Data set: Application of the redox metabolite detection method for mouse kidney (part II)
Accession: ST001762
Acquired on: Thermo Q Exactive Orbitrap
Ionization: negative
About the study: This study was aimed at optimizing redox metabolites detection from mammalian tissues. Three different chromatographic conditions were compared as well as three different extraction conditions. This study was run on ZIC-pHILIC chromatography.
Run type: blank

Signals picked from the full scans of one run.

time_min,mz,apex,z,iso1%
6.47,156.955,4.8e4,-,-
6.47,292.892,4.1e4,-,-
6.47,143.035,3.6e4,-,-
6.47,122.025,3.5e4,-,-
6.47,211.134,3.3e4,-,-
6.47,201.113,2.9e4,-,-
6.47,270.252,2.8e4,-,-
6.47,230.155,2.5e4,-,-
6.50,122.033,4.7e4,-,-
6.50,312.011,3.6e4,-,-
6.50,111.045,3.2e4,-,-
6.50,234.150,2.8e4,-,-
6.50,227.165,2.8e4,-,-
6.50,283.256,2.7e4,-,-
6.50,153.992,2.5e4,-,-
6.50,361.870,2.5e4,-,-
6.50,123.009,2.4e4,-,-
6.52,137.024,4.9e4,-,-
6.52,146.025,4.3e4,-,-
6.52,77.970,4.0e4,-,-
6.52,141.056,3.9e4,-,-
6.52,326.852,2.9e4,-,-
6.52,262.153,2.6e4,-,-
6.52,353.201,2.5e4,-,-
6.55,131.071,3.8e4,-,-
6.55,159.103,3.5e4,-,-
6.55,163.077,2.9e4,-,-
6.55,227.129,2.6e4,-,-
6.55,220.887,2.5e4,-,-
6.57,185.118,4.9e4,-,-
6.57,376.862,4.0e4,-,-
6.57,173.082,3.7e4,-,-
6.57,192.103,2.8e4,-,-
6.57,414.847,2.6e4,-,-
6.57,337.898,2.5e4,-,-
6.60,74.991,5.6e4,-,-
6.60,114.020,3.7e4,-,-
6.60,116.080,3.1e4,-,-
6.60,88.040,2.9e4,-,-
6.62,197.958,4.6e4,-,-
6.62,143.035,3.0e4,-,-
6.62,254.907,2.9e4,-,-
6.62,327.181,2.8e4,-,-
6.62,152.035,2.7e4,-,-
6.62,199.134,2.6e4,-,-
6.65,128.997,4.0e4,-,-
6.65,155.947,3.2e4,-,-
6.65,359.892,3.0e4,-,-
6.65,375.865,2.9e4,-,-
6.65,103.040,2.9e4,-,-
6.65,348.883,2.9e4,-,-
6.65,197.097,2.6e4,-,-
6.65,120.972,2.5e4,-,-
6.67,292.192,5.8e4,-,-
6.67,115.004,5.1e4,-,-
6.67,442.835,4.0e4,-,-
6.67,150.002,3.8e4,-,-
6.67,107.050,3.6e4,-,-
6.67,223.134,3.6e4,-,-
6.67,237.871,3.4e4,-,-
6.67,203.834,3.2e4,-,-
6.67,196.011,2.6e4,-,-
6.67,220.887,2.4e4,-,-
6.70,440.860,4.1e4,-,-
6.70,211.134,3.5e4,-,-
6.70,114.902,2.9e4,-,-
6.70,290.029,2.7e4,-,-
6.70,327.180,2.7e4,-,-
6.70,361.888,2.6e4,-,-
6.72,94.978,5.7e4,-,-
6.72,391.855,3.1e4,-,-
6.72,227.129,3.0e4,-,-
6.72,210.932,2.8e4,-,-
6.72,542.793,2.8e4,-,-
6.72,300.904,2.4e4,-,-
6.75,326.852,3.3e4,-,-
6.75,131.071,3.0e4,-,-
6.75,265.164,2.9e4,-,-
6.75,72.993,2.7e4,-,-
6.75,300.911,2.6e4,-,-
6.75,88.988,2.5e4,-,-
6.75,460.330,2.5e4,-,-
6.77,169.087,4.2e4,-,-
6.77,105.056,2.7e4,-,-
6.77,335.902,2.4e4,-,-
6.80,110.025,2.6e4,-,-
6.80,109.041,2.4e4,-,-
6.82,163.113,5.1e4,-,-
6.82,159.066,4.3e4,-,-
6.82,140.966,3.6e4,-,-
6.82,260.880,2.9e4,-,-
6.82,163.077,2.7e4,-,-
6.82,151.077,2.5e4,-,-
6.82,314.930,2.5e4,-,-
6.85,137.967,4.0e4,-,-
6.85,194.869,3.1e4,-,-
6.85,120.972,2.6e4,-,-
6.85,249.171,2.5e4,-,-
6.87,250.948,3.6e4,-,-
6.87,173.082,3.1e4,-,-
